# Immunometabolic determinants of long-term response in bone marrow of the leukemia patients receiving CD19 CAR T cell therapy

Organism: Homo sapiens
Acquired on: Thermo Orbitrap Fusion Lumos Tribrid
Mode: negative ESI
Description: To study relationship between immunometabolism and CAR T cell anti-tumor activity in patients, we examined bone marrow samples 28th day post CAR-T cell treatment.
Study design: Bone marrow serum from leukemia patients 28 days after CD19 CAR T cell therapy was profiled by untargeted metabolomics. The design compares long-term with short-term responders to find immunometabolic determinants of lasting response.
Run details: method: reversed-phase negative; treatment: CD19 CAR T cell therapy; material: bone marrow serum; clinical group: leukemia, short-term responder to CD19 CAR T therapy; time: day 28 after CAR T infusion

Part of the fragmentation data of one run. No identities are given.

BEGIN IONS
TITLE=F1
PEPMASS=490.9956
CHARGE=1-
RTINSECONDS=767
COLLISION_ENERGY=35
68.9953 24
92.9952 22
108.9900 26
112.9850 29
146.9869 21
154.9919 16
166.9923 15
170.9867 19
190.9928 15
204.9886 31
214.9928 17
216.9890 18
220.9842 17
230.9865 18
234.9988 18
238.9929 15
240.9900 16
242.9861 27
250.9927 17
252.9888 17
255.0048 16
262.9929 17
266.9854 27
278.9860 21
282.9982 24
290.9856 29
298.9930 19
300.9898 20
302.9864 18
306.9987 19
314.9851 15
316.9823 33
318.9808 18
327.0062 16
366.9784 100
386.9850 19
END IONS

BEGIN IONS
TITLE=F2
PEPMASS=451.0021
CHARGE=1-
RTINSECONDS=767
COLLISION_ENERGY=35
68.9953 24
92.9952 32
96.9595 41
108.9901 24
112.9850 26
116.9954 23
130.9921 22
146.9868 29
154.9918 27
158.9868 22
166.9921 20
170.9867 28
180.9895 19
186.9983 24
190.9925 27
192.9891 25
204.9886 47
210.9987 19
216.9886 32
228.9884 22
231.0038 19
240.9885 70
246.9985 34
254.9855 19
256.9836 22
260.9952 29
266.9858 25
267.0043 41
278.9849 79
287.0105 32
298.9920 21
306.9801 100
326.9862 58
346.9920 37
390.9789 25
410.9858 20
END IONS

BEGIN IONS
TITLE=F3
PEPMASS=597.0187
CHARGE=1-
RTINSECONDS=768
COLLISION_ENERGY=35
94.9946 20
108.9902 22
112.9850 36
146.9870 20
170.9868 25
192.9890 24
240.9892 28
248.9954 25
264.9888 22
266.9858 28
276.9893 23
279.0038 19
281.0017 23
290.9857 31
296.9955 23
302.9860 26
314.9850 32
317.0016 20
326.9853 62
332.9955 43
334.9922 31
340.9821 24
342.9793 25
346.9913 43
353.0009 29
362.9862 19
364.9818 100
366.9974 24
373.0069 31
384.9858 20
392.9767 97
393.0132 25
412.9834 58
413.0190 22
432.9888 53
452.9967 24
END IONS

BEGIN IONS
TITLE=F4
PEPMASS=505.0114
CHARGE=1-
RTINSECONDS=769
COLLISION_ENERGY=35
68.9953 12
92.9952 12
108.9900 12
112.9850 15
128.9961 12
130.9921 10
146.9869 13
170.9873 8
180.9892 10
192.9891 11
204.9892 15
216.9890 16
219.0042 10
220.9839 11
230.9870 9
236.9958 12
240.9889 10
242.9870 9
244.9834 9
252.9897 9
262.9927 9
266.9854 13
268.9832 9
288.9895 9
290.9857 26
292.9826 13
294.9994 8
296.9956 8
308.9954 9
310.9912 12
332.9957 8
338.9858 10
340.9818 100
360.9883 53
380.9944 28
401.0009 8
END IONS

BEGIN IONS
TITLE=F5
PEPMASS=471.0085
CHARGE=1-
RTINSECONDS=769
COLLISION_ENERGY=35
68.9953 42
92.9952 49
94.9945 30
108.9901 32
112.9850 57
116.9952 29
120.9900 38
128.9961 29
140.9959 29
146.9868 47
152.9962 31
158.9868 41
170.9868 46
178.9925 52
182.9868 27
186.9983 43
192.9888 39
204.9885 61
214.9924 32
216.9886 45
222.9993 32
228.9887 31
240.9889 48
242.9858 39
248.9950 32
260.9948 51
266.9857 32
276.9888 28
278.9852 82
281.0013 32
282.9990 30
298.9923 33
306.9800 100
326.9863 63
346.9924 37
390.9790 33
END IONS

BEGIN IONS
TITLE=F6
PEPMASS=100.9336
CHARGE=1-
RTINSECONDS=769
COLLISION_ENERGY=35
57.0342 2
83.9304 67
100.9331 100
END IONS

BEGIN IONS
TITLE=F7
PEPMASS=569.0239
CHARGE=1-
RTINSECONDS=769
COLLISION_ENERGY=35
68.9954 11
92.9952 11
108.9900 11
112.9850 14
146.9873 10
170.9867 14
204.9888 15
214.9931 9
216.9886 17
224.0681 12
224.9958 11
228.9897 9
248.9960 9
260.9961 11
264.9892 11
266.9860 16
272.9957 10
276.9899 9
283.2629 100
284.2663 25
288.9901 9
290.9862 9
304.9832 10
314.9859 19
316.9828 16
317.0025 9
328.9826 10
334.9912 16
336.9893 12
354.9985 10
364.9818 88
378.9788 15
384.9881 64
404.9949 39
425.0016 18
508.3390 11
END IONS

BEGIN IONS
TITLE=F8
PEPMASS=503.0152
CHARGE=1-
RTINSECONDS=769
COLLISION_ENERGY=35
68.9953 25
92.9952 42
94.9944 23
112.9850 42
146.9870 25
152.9964 35
170.9868 46
173.0022 27
178.9930 25
186.9980 21
190.9931 26
192.9893 24
198.9988 22
204.9886 35
210.9984 29
214.9927 22
216.9890 36
220.9837 21
222.9991 25
228.9889 27
236.9957 24
240.9892 25
242.9861 28
246.9985 25
252.9887 33
254.9855 35
272.9948 38
274.9923 21
278.9859 22
288.9896 22
290.9856 100
310.9920 29
318.9802 72
338.9866 65
358.9923 49
378.9991 26
END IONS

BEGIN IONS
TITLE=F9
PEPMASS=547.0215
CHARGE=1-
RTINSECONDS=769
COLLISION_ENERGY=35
92.9952 31
112.9850 47
146.9869 37
170.9868 29
178.9928 28
182.9865 28
186.9983 33
192.9890 30
204.9885 28
214.9927 31
216.9884 39
220.9839 26
222.9984 26
224.9961 26
228.9892 27
240.9890 40
248.9950 26
260.9948 27
264.9889 36
266.9853 32
276.9891 35
278.9854 26
290.9857 53
296.9948 32
303.0046 26
305.0016 26
314.9855 88
317.0013 35
323.0109 35
334.9913 52
342.9800 100
354.9980 27
356.9768 30
362.9860 98
382.9919 81
402.9985 36
END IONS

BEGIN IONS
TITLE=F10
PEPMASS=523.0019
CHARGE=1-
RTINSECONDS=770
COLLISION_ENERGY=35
68.9954 19
92.9952 20
94.9945 12
112.9850 20
146.9868 18
170.9867 14
180.9890 13
198.9982 12
204.9884 15
216.9889 25
226.9936 13
236.9949 13
240.9892 12
242.9861 14
244.9833 12
246.9982 15
248.9953 15
254.9864 16
266.9858 15
268.9828 13
274.9925 23
281.0022 12
290.9867 14
292.9826 15
294.9991 20
298.9928 15
302.9852 16
309.9836 23
314.9861 13
318.9998 17
328.9828 22
339.0056 17
348.9882 12
378.9785 100
398.9850 31
418.9908 16
END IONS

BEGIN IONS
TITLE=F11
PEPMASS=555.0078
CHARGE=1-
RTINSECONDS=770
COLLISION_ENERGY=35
68.9952 13
92.9952 14
112.9849 21
146.9867 18
180.9893 12
204.9888 17
214.9927 13
228.9893 12
240.9889 12
242.9863 14
244.9836 12
248.9953 15
250.9923 11
252.9891 14
254.9858 12
266.9857 21
272.9954 13
276.9883 13
279.0042 11
286.9921 12
290.9859 11
302.9859 13
304.9836 11
306.9990 24
314.9860 16
321.9832 12
322.9924 11
324.9895 12
327.0056 11
340.9816 39
342.9797 17
346.9921 14
360.9876 16
390.9783 100
410.9852 35
430.9919 17
END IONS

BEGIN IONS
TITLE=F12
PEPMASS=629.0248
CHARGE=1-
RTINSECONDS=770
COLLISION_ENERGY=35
92.9952 28
112.9851 29
128.9961 23
146.9868 22
182.9869 26
202.9924 21
204.9892 31
216.9887 31
220.9835 24
240.9894 21
246.9988 22
266.9856 23
272.9952 22
276.9890 23
284.9953 23
290.9858 29
302.9861 28
308.9952 25
326.9854 43
338.9848 56
344.9949 28
350.9855 28
352.9825 21
354.9803 23
358.9917 57
365.0005 37
374.9855 23
376.9817 100
378.9982 36
385.0068 22
396.9884 36
404.9768 77
424.9835 69
444.9896 43
464.9950 36
485.0009 28
END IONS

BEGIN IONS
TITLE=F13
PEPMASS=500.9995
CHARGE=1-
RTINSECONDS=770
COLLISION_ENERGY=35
68.9953 20
92.9952 19
108.9901 17
112.9850 34
146.9869 25
166.9922 16
170.9869 21
192.9888 24
204.9888 22
210.9988 18
216.9886 25
228.9888 24
232.9837 14
236.9954 16
240.9886 30
248.9953 19
252.9895 22
254.9857 14
260.9949 20
264.9892 18
266.9855 18
276.9882 28
278.9857 23
281.0007 15
288.9897 17
290.9853 100
296.9948 52
298.9918 14
306.9802 17
310.9919 31
317.0011 34
328.9823 36
337.0074 30
356.9765 60
357.0129 14
376.9825 32
END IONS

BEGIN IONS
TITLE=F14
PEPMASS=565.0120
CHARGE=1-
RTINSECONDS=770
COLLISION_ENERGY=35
92.9953 24
112.9850 44
146.9870 24
178.9928 28
182.9867 25
192.9888 35
204.9887 29
216.9887 31
228.9890 29
240.9891 34
242.9862 24
252.9893 30
264.9891 27
266.9850 32
272.9955 30
278.9854 41
279.2319 24
284.9950 28
290.9860 34
300.9891 26
302.9858 42
310.9930 25
314.9856 100
320.9955 42
322.9935 24
334.9920 44
341.0009 49
350.9859 24
352.9818 99
354.9973 34
361.0074 49
372.9888 34
380.9766 92
400.9829 80
420.9896 54
440.9961 31
END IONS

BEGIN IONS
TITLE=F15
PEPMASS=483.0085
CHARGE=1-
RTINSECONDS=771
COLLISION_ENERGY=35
68.9954 17
92.9953 27
108.9901 18
112.9850 33
128.9962 23
130.9920 22
146.9869 25
154.9918 26
170.9867 21
178.9924 23
192.9887 23
204.9888 25
214.9930 21
216.9886 30
222.9985 24
228.9888 24
232.9834 19
240.9886 24
244.9837 20
252.9888 41
258.9987 23
264.9896 17
266.9854 25
268.9834 28
272.9945 32
279.0042 30
288.9898 23
290.9854 100
293.0017 21
299.0106 20
310.9923 23
314.9868 18
318.9799 89
338.9863 70
358.9925 45
378.9993 17
END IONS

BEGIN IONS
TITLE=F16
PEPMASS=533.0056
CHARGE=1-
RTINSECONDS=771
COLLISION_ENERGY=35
92.9952 27
108.9900 24
112.9850 35
146.9870 29
154.9917 22
170.9869 30
178.9928 23
192.9888 27
204.9885 41
216.9887 30
220.9836 26
228.9889 25
232.9835 20
240.9895 27
242.9861 27
248.9949 34
252.9892 28
257.0027 23
260.9951 24
264.9892 29
266.9857 39
272.9951 35
278.9854 22
290.9853 33
296.9950 20
302.9855 100
308.9951 46
318.9803 28
322.9921 49
329.0018 48
340.9816 79
349.0072 33
368.9767 91
369.0137 25
388.9827 37
408.9899 27
END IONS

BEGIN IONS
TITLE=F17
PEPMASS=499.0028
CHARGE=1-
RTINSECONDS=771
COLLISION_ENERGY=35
92.9953 48
108.9901 37
112.9850 88
146.9870 50
154.9920 37
166.9925 38
170.9867 67
173.0025 34
178.9925 41
180.9892 34
182.9868 49
190.9927 40
204.9886 36
210.9985 37
214.9929 34
216.9887 52
220.9835 51
222.9989 35
226.9932 44
228.9889 40
232.9838 48
238.9930 37
240.9888 81
246.9985 41
256.9833 41
264.9897 45
268.9831 63
278.9855 57
288.9893 53
290.9856 100
306.9802 61
310.9922 43
314.9858 57
328.9818 48
334.9747 42
352.9821 44
END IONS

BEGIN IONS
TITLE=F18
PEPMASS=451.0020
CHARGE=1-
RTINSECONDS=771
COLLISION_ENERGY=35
68.9953 33
92.9952 35
96.9595 89
108.9901 33
112.9850 32
116.9953 21
130.9920 21
146.9868 31
154.9920 27
170.9868 29
178.9921 27
180.9890 21
186.9980 26
190.9925 29
192.9888 29
204.9887 46
210.9983 27
214.9922 26
216.9887 37
228.9886 31
240.9887 78
246.9979 29
254.9853 28
256.9834 29
260.9951 32
266.9867 20
267.0042 41
278.9852 96
281.0009 22
287.0102 35
298.9917 21
306.9802 100
326.9864 56
346.9926 28
350.9855 21
390.9788 27
END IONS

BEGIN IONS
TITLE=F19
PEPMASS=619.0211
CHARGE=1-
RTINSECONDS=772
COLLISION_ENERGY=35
68.9954 12
92.9953 12
108.9900 14
112.9850 14
146.9870 12
170.9866 12
178.9925 13
204.9889 14
216.9888 12
228.9895 13
240.9892 12
242.9868 11
248.9961 11
266.9853 17
269.0021 13
290.9857 18
302.9860 14
304.9831 12
310.9930 12
314.9868 11
318.9798 11
318.9988 10
322.9929 10
338.9853 14
340.9826 13
342.9792 11
345.9833 18
350.9854 12
358.9923 11
364.9821 31
366.9792 11
384.9884 16
414.9789 100
434.9855 50
454.9916 36
474.9966 20
END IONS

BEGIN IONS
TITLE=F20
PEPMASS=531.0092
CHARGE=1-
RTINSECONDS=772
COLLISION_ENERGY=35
92.9952 49
108.9900 42
112.9851 59
128.9962 42
146.9869 63
152.9960 46
170.9868 56
178.9926 43
182.9869 39
192.9889 41
202.9926 44
204.9890 53
216.9885 63
220.9836 39
226.9931 39
228.9888 39
238.9930 43
240.9886 44
244.9834 46
252.9889 52
256.9836 40
264.9890 40
266.9856 52
272.9949 47
280.9830 40
290.9854 100
300.9894 53
302.9854 81
306.9989 42
318.9801 71
322.9919 96
338.9866 52
340.9817 68
342.9982 39
346.9916 46
366.9980 40
END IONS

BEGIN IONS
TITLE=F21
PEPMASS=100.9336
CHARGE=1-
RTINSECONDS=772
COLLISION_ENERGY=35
57.0342 1
83.9304 68
100.9331 100
END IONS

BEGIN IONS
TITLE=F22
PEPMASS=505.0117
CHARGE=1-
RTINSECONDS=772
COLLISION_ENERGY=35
68.9954 15
92.9952 18
94.9944 12
108.9901 13
112.9851 21
128.9962 12
146.9870 21
154.9919 13
170.9869 12
180.9895 14
182.9866 12
192.9890 16
198.9984 10
204.9889 13
216.9889 16
229.0081 12
236.9957 12
240.9891 13
242.9859 14
254.9860 16
257.0025 15
264.9890 14
266.9858 18
268.9836 15
272.9958 12
277.0083 13
288.9896 12
290.9858 26
292.9834 21
296.9956 12
310.9926 10
312.9901 15
340.9820 100
360.9883 51
376.9822 11
380.9948 28
END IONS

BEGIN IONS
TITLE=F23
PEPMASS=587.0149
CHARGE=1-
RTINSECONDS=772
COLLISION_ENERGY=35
68.9953 13
92.9954 12
108.9901 13
112.9850 21
128.9961 12
146.9869 15
170.9868 13
204.9889 10
224.9966 13
232.9833 13
236.9946 13
248.9952 12
262.9931 11
264.9893 15
266.9860 17
268.9839 12
270.9814 10
270.9978 10
278.9861 16
288.9902 11
290.9866 13
298.9926 15
302.9867 12
304.9840 11
314.9868 12
318.9987 11
326.9857 14
336.9899 13
352.9821 35
354.9788 13
372.9879 13
374.9860 11
402.9787 100
422.9855 54
442.9910 25
462.9972 16
END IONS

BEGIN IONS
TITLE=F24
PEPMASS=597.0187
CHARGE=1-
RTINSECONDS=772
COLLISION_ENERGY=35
108.9902 26
112.9851 49
146.9869 33
170.9869 39
192.9890 28
216.9890 36
222.9986 23
228.9890 31
232.9833 27
240.9890 23
242.9865 24
244.9830 27
264.9888 30
266.9858 45
272.9950 36
276.9890 44
278.9855 27
284.9959 26
290.9862 39
305.0017 24
314.9856 30
326.9856 67
332.9955 48
340.9814 29
342.9801 28
346.9914 55
353.0012 33
364.9816 91
366.9976 27
373.0066 38
384.9883 40
392.9768 100
393.0126 27
412.9832 59
432.9897 47
452.9958 40
END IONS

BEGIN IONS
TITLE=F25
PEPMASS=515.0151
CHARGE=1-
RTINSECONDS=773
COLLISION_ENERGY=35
68.9953 30
92.9952 29
108.9901 45
112.9850 62
116.9953 27
146.9870 35
154.9919 29
170.9870 37
178.9926 31
186.9978 27
192.9889 30
204.9888 42
216.9893 41
220.9834 34
228.9890 30
232.9836 27
240.9891 29
248.9943 30
255.0046 34
256.9837 33
264.9888 58
266.9853 29
278.9856 31
284.9947 60
291.0047 26
302.9854 100
305.0012 43
306.9808 31
322.9919 58
330.9802 92
331.0167 33
340.9823 28
342.9975 26
350.9861 100
370.9923 78
390.9995 29
END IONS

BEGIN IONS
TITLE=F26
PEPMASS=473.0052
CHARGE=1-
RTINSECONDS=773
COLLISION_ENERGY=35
68.9953 30
87.0083 18
92.9952 25
94.9942 20
112.9850 32
128.9963 20
146.9870 31
154.9920 20
168.9904 20
170.9866 25
178.9929 18
192.9887 29
204.9887 35
205.1587 29
212.9964 19
216.9892 28
220.9838 19
224.9955 31
240.9891 27
242.9859 23
245.0022 24
252.9887 18
264.9893 18
265.0081 20
266.9858 19
278.9860 24
280.9834 24
284.9948 23
298.9919 18
300.9895 19
304.9830 18
305.0012 23
326.9862 21
328.9820 100
348.9882 59
368.9951 30
END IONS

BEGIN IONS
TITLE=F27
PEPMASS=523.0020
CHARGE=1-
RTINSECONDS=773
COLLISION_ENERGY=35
68.9953 16
92.9952 28
108.9901 21
112.9850 28
146.9872 22
192.9891 18
198.9981 17
200.9963 17
204.9889 21
208.9837 17
216.9887 26
228.9895 21
232.9830 18
240.9900 18
242.9866 21
246.9989 27
254.9860 24
262.9926 17
264.9886 16
267.0049 17
274.9924 26
290.9868 26
292.9840 19
294.9993 31
298.9931 17
302.9849 18
309.9837 29
312.9905 18
315.0056 27
326.9861 19
328.9822 23
330.9797 24
339.0046 17
376.9815 17
378.9786 100
398.9851 49
END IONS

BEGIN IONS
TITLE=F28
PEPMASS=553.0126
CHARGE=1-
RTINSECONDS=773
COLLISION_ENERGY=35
112.9850 78
128.9960 36
146.9868 43
152.9962 40
170.9869 54
180.9892 47
182.9867 44
190.9929 40
192.9889 40
204.9885 66
210.9984 36
216.9886 63
220.9836 45
222.9989 37
224.9961 43
228.9891 50
236.9954 43
240.9890 51
248.9949 57
254.9856 56
264.9893 42
266.9855 85
276.9892 43
278.9853 46
290.9860 56
296.9960 46
302.9855 100
304.9832 37
316.9828 40
317.0019 46
318.9803 39
322.9925 62
324.9896 64
340.9817 100
368.9766 84
388.9831 50
END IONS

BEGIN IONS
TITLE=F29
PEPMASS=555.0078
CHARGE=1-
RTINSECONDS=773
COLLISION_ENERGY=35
68.9953 17
92.9952 12
108.9900 13
112.9850 21
132.9900 10
146.9874 13
170.9868 14
180.9893 13
192.9888 11
204.9884 12
216.9890 15
222.9990 12
236.9958 10
240.9895 15
242.9860 12
248.9952 12
252.9886 13
258.9982 11
262.9932 11
266.9853 22
268.9830 12
274.9929 13
279.0044 11
286.9918 19
290.9862 16
302.9866 12
306.9988 19
314.9859 11
324.9898 14
327.0055 11
340.9821 40
342.9799 15
360.9880 11
390.9785 100
410.9855 35
430.9922 23
END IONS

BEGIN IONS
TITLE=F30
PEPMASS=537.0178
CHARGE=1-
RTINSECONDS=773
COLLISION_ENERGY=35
68.9953 17
92.9952 17
94.9945 15
100.9331 16
112.9850 60
128.9964 17
130.9919 16
146.9870 22
154.9919 21
170.9869 20
180.9891 15
190.9926 14
192.9887 19
204.9888 29
214.9928 14
216.9890 25
228.9888 18
232.9838 15
242.9861 15
248.9953 22
252.9899 14
254.9860 17
266.9855 22
278.9858 14
286.9929 16
289.0089 18
302.9859 26
304.9832 17
316.9827 19
322.9919 17
324.9890 17
352.9820 100
366.9791 21
372.9880 81
392.9948 45
413.0013 23
END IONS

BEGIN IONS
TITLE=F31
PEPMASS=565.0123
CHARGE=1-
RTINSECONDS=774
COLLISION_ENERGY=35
68.9954 29
92.9952 28
108.9901 26
112.9850 36
128.9962 28
146.9867 27
170.9868 27
192.9885 28
204.9889 28
216.9889 32
220.9835 27
232.9834 28
254.9860 30
260.9956 30
264.9890 38
266.9856 43
278.9855 29
279.2315 33
284.9953 34
300.9897 27
302.9853 34
305.0013 29
314.9855 86
320.9951 33
328.9824 31
334.9917 54
341.0012 55
352.9817 94
354.9975 32
361.0072 38
372.9879 28
380.9765 100
381.0132 32
400.9827 63
420.9898 41
440.9950 31
END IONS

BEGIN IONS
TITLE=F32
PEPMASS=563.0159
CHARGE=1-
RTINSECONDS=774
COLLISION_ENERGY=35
92.9952 29
108.9901 37
112.9850 53
128.9961 36
146.9870 34
170.9869 53
178.9923 29
192.9890 37
216.9890 42
228.9888 35
232.9832 36
234.9989 34
240.9888 34
242.9860 29
246.9994 37
254.9852 28
262.9931 36
264.9890 58
266.9865 38
270.9981 31
278.9854 29
284.9947 42
292.9835 38
302.9856 71
305.0019 33
312.9895 49
314.9855 100
322.9923 31
330.9796 50
332.9964 28
334.9914 79
338.9851 37
350.9863 35
352.9812 60
354.9983 44
358.9917 53
END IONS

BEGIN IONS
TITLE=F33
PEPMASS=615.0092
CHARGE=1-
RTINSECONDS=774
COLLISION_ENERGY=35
68.9955 22
92.9952 41
112.9850 28
146.9870 20
170.9865 31
192.9883 25
204.9890 23
216.9889 27
220.9839 19
228.9892 19
231.0047 19
232.9837 22
240.9891 25
248.9955 30
264.9890 28
266.9855 32
270.9994 23
278.9853 21
290.9860 24
296.9949 19
302.9856 23
314.9856 54
322.9916 37
334.9924 25
350.9850 31
352.9825 24
364.9816 100
370.9912 52
380.9754 19
384.9883 37
390.9980 49
402.9784 47
411.0049 33
430.9737 47
450.9797 42
470.9868 23
END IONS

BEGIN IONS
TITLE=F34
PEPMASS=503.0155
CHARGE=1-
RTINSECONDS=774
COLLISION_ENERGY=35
68.9953 32
92.9952 36
108.9901 23
112.9850 50
128.9960 26
146.9869 37
152.9962 33
170.9869 51
178.9925 24
180.9894 35
186.9983 28
190.9930 31
192.9887 37
198.9982 27
204.9888 44
208.9832 23
210.9984 29
216.9889 48
220.9835 33
222.9986 26
236.9951 29
240.9887 23
242.9858 26
246.9986 26
252.9888 32
254.9859 37
266.9854 30
268.9835 25
272.9948 40
290.9854 100
293.0022 27
310.9922 33
318.9804 73
338.9857 60
358.9922 43
378.9781 24
END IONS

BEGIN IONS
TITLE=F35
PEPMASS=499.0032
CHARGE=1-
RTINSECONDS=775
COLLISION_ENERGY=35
92.9952 38
94.9944 27
108.9901 39
112.9849 48
128.9961 26
146.9869 30
152.9963 27
170.9867 41
182.9867 25
192.9890 29
202.9928 24
204.9889 31
216.9888 34
220.9837 25
226.9930 32
228.9885 25
232.9835 25
238.9928 25
240.9889 56
246.9989 28
248.9952 24
264.9893 33
266.9860 28
268.9832 39
278.9854 37
288.9899 26
290.9854 100
306.9801 43
310.9920 54
314.9858 50
328.9826 32
330.9988 25
334.9742 25
334.9924 25
352.9818 32
374.9868 26
END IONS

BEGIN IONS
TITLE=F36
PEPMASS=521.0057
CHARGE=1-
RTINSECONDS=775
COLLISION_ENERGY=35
68.9953 10
92.9952 13
108.9900 8
112.9850 100
130.9918 9
146.9868 16
152.9959 9
166.9921 8
170.9867 15
178.9926 9
180.9721 12
180.9888 12
190.9925 12
192.9887 12
204.9886 16
210.9986 10
216.9888 17
222.9988 9
228.9889 13
236.9952 11
240.9886 16
242.9856 16
248.9591 15
248.9952 15
254.9856 16
260.9948 9
264.9888 9
266.9858 15
269.0020 11
278.9852 9
290.9853 35
310.9916 10
312.9893 9
328.9822 17
356.9767 23
376.9816 13
END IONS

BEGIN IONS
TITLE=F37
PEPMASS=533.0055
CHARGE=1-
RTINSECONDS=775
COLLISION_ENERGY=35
68.9953 29
92.9952 31
108.9900 22
112.9850 42
146.9869 32
154.9919 21
170.9866 23
186.9983 21
192.9887 35
204.9887 31
216.9891 34
224.9954 20
228.9888 27
240.9889 23
242.9861 24
244.9837 24
248.9953 26
252.9889 23
254.9863 24
266.9852 43
272.9947 41
278.9860 32
290.9855 35
302.9854 87
304.9827 21
308.9951 35
318.9800 28
322.9914 52
329.0014 43
340.9821 100
342.9978 20
349.0084 24
360.9887 22
368.9762 78
388.9830 52
408.9894 26
END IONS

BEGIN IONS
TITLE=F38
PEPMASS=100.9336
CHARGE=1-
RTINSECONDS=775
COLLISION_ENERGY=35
41.0029 1
57.0342 1
83.9304 62
100.9331 100
END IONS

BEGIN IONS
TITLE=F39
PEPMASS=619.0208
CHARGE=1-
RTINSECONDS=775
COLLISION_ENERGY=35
68.9954 12
92.9952 12
108.9899 12
112.9850 16
146.9867 14
170.9868 14
180.9896 12
182.9867 14
192.9886 12
204.9886 13
232.9837 15
240.9900 12
242.9862 13
248.9953 14
252.9899 13
254.9866 12
262.9931 12
266.9856 15
269.0017 12
272.9958 12
290.9858 12
304.9839 13
310.9922 12
314.9875 12
330.9991 12
338.9856 13
340.9825 17
345.9842 12
351.0056 13
364.9814 29
384.9884 15
404.9944 12
414.9789 100
434.9855 51
454.9909 33
474.9971 18
END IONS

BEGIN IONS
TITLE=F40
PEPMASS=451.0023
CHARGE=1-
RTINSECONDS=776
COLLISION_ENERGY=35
68.9953 35
92.9952 43
94.9945 24
96.9596 46
108.9901 34
112.9850 48
116.9278 29
116.9953 27
128.9960 28
130.9919 25
146.9870 33
154.9918 34
166.9919 27
170.9867 36
178.9922 32
186.9988 25
190.9921 27
192.9886 33
204.9884 39
216.9886 38
228.9888 37
232.9834 28
240.9886 75
246.9979 53
256.9834 33
260.9949 31
266.9857 33
267.0041 42
278.9851 72
287.0104 42
298.9924 28
302.9860 24
306.9800 100
326.9865 55
346.9921 30
390.9780 30
END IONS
